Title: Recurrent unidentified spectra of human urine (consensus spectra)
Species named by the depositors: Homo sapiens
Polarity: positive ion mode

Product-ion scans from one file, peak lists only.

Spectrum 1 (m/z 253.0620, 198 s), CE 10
{"mz_values": [189.0642, 221.0977, 244.1004, 253.0619],
 "intensity_values": [3, 1, 1, 100]}

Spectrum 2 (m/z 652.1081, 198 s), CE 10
{"mz_values": [178.2281, 343.0224, 382.0222, 385.0333, 476.0759, 501.0446, 520.0655, 652.1077],
 "intensity_values": [2, 20, 8, 6, 12, 53, 2, 100]}

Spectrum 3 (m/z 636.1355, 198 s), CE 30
{"mz_values": [136.0621, 195.0081, 208.0284, 226.0389, 237.0186, 249.0185, 250.0389, 265.0163, 278.0340, 304.0496, 306.0289, 309.0398, 327.0504, 355.0453, 369.0610, 384.0606, 397.0559, 425.0505],
 "intensity_values": [17, 19, 68, 29, 22, 24, 28, 25, 71, 20, 64, 100, 33, 19, 51, 25, 92, 23]}

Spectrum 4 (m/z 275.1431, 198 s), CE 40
{"mz_values": [117.0851],
 "intensity_values": [100]}

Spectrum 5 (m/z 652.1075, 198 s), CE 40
{"mz_values": [134.0602, 192.9701, 194.9853, 210.9803, 224.0007, 238.9755, 252.9908, 264.9907, 266.0113, 276.9909, 292.9857, 301.0271, 319.0379, 325.0122, 326.0226, 343.0223, 344.0331, 385.0333],
 "intensity_values": [46, 5, 5, 72, 100, 9, 80, 30, 9, 18, 9, 40, 27, 8, 21, 7, 89, 14]}

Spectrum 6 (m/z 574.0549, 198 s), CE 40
{"mz_values": [185.0125, 203.0231, 208.0285, 226.0391, 236.0236, 250.0392, 262.0392, 264.9694, 278.0341, 282.9801, 286.0392, 290.0341, 290.0706, 296.0446, 304.0498, 306.0290, 318.0655, 324.0398],
 "intensity_values": [17, 24, 100, 39, 6, 37, 19, 8, 92, 8, 11, 6, 10, 10, 12, 38, 37, 7]}

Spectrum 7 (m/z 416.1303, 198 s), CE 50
{"mz_values": [61.0399, 84.0810, 134.0602, 144.0444, 162.0551, 203.0228, 306.0086],
 "intensity_values": [8, 7, 3, 3, 100, 4, 3]}

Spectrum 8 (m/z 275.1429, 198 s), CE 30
{"mz_values": [117.0851],
 "intensity_values": [100]}

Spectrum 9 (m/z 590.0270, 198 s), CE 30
{"mz_values": [224.0007, 266.0111, 334.0374, 382.0224, 400.0328],
 "intensity_values": [100, 5, 7, 23, 4]}

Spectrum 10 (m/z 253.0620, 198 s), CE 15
{"mz_values": [171.0473, 173.0188, 189.0634, 210.9509, 221.0980, 253.0620],
 "intensity_values": [1, 1, 8, 1, 1, 100]}

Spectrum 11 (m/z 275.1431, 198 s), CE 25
{"mz_values": [117.0851, 275.1426],
 "intensity_values": [100, 3]}

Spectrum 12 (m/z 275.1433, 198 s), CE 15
{"mz_values": [117.0852, 275.1433],
 "intensity_values": [100, 63]}

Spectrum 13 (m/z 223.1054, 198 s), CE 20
{"mz_values": [205.0950, 223.1055],
 "intensity_values": [10, 100]}

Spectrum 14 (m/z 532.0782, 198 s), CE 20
{"mz_values": [224.0005, 265.0033, 266.0111, 382.0223, 400.0329],
 "intensity_values": [100, 4, 5, 45, 6]}

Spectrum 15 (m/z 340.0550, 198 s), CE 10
{"mz_values": [145.0484, 252.0385, 261.0438, 317.0178, 323.1058, 340.0549],
 "intensity_values": [17, 100, 4, 4, 6, 31]}

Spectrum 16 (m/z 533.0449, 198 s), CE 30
{"mz_values": [186.9898, 201.0055, 205.0005, 219.0161, 230.9798, 237.0267, 243.0163, 248.9905, 256.9956, 261.0269, 271.0113, 289.0219, 295.0114, 299.0063, 313.0221, 317.0170, 356.1678, 357.0119],
 "intensity_values": [28, 57, 22, 100, 21, 18, 30, 27, 26, 23, 40, 25, 20, 41, 46, 29, 22, 59]}

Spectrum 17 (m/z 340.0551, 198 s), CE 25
{"mz_values": [99.0426, 127.0377, 145.0483, 146.0517, 182.0326, 189.0683, 201.0062, 219.0169, 237.0275, 243.0171, 252.0385, 261.0278, 271.0120, 289.0227, 299.0070, 315.0384, 317.0178, 323.1057],
 "intensity_values": [14, 14, 100, 5, 7, 7, 10, 24, 5, 6, 13, 8, 7, 7, 9, 9, 9, 10]}

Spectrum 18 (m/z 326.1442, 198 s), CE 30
{"mz_values": [194.1026],
 "intensity_values": [100]}

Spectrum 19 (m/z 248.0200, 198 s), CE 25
{"mz_values": [70.0642, 84.0435, 91.0534, 122.0206, 129.0651, 130.9766, 146.0832, 148.0033, 167.9822, 184.0964, 202.1071, 218.9846, 230.0093, 248.0200],
 "intensity_values": [16, 4, 5, 5, 3, 3, 4, 100, 8, 5, 3, 3, 32, 20]}

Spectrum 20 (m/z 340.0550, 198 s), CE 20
{"mz_values": [99.0427, 127.0377, 145.0484, 146.0518, 182.0326, 201.0062, 219.0169, 243.0171, 252.0385, 261.0277, 271.0122, 273.0279, 289.0228, 297.0281, 299.0072, 315.0386, 317.0180, 323.1059],
 "intensity_values": [6, 7, 100, 5, 5, 4, 11, 4, 68, 5, 6, 4, 6, 5, 13, 12, 10, 15]}

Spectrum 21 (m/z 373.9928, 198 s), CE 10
{"mz_values": [148.1107, 209.1274, 257.9813, 258.9884, 269.9812, 283.9972, 287.9921, 294.9894, 314.9796, 345.9978, 356.9896, 373.9928],
 "intensity_values": [3, 15, 67, 7, 2, 4, 4, 3, 2, 8, 3, 100]}

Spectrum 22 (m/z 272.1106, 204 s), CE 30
{"mz_values": [114.0663, 123.1169, 226.0689, 272.1105],
 "intensity_values": [42, 1, 1, 100]}

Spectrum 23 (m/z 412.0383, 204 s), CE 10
{"mz_values": [332.0812, 333.0039, 333.0515, 371.0534, 389.0629, 412.0381],
 "intensity_values": [15, 2, 1, 5, 3, 100]}

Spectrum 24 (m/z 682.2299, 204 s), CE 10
{"mz_values": [167.0563, 333.1051],
 "intensity_values": [100, 63]}

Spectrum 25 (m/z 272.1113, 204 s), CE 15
{"mz_values": [114.0666, 272.1111],
 "intensity_values": [7, 100]}

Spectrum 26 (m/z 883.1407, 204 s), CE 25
{"mz_values": [162.1018, 208.0283, 278.0349, 286.0388, 298.0385, 304.0510, 306.0295, 324.0396, 330.0302, 366.0507, 380.0125, 384.0321, 384.0610, 402.0723, 419.8400, 446.0071, 464.0164, 517.1127],
 "intensity_values": [3, 7, 10, 4, 4, 6, 24, 3, 4, 84, 8, 4, 100, 5, 4, 12, 6, 7]}

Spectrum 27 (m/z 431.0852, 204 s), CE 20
{"mz_values": [98.9843, 208.9537, 283.0470, 351.0244, 351.0544, 353.1712, 371.0531, 371.1815, 389.0638, 390.0234],
 "intensity_values": [3, 3, 5, 13, 5, 4, 100, 4, 80, 33]}

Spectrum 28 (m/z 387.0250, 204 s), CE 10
{"mz_values": [386.2849, 386.3502, 387.0248],
 "intensity_values": [1, 1, 100]}

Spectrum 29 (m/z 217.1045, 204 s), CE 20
{"mz_values": [112.0759, 175.1078, 217.1048],
 "intensity_values": [3, 1, 100]}

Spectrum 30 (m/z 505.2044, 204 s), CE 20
{"mz_values": [101.9979, 139.9975, 183.0149, 211.0991, 217.2570, 260.2003, 274.2588, 371.1472, 378.2010, 390.1337, 425.7065, 460.3858, 487.1953, 492.0497, 505.2052],
 "intensity_values": [2, 1, 2, 2, 1, 2, 1, 6, 2, 4, 2, 2, 3, 2, 100]}
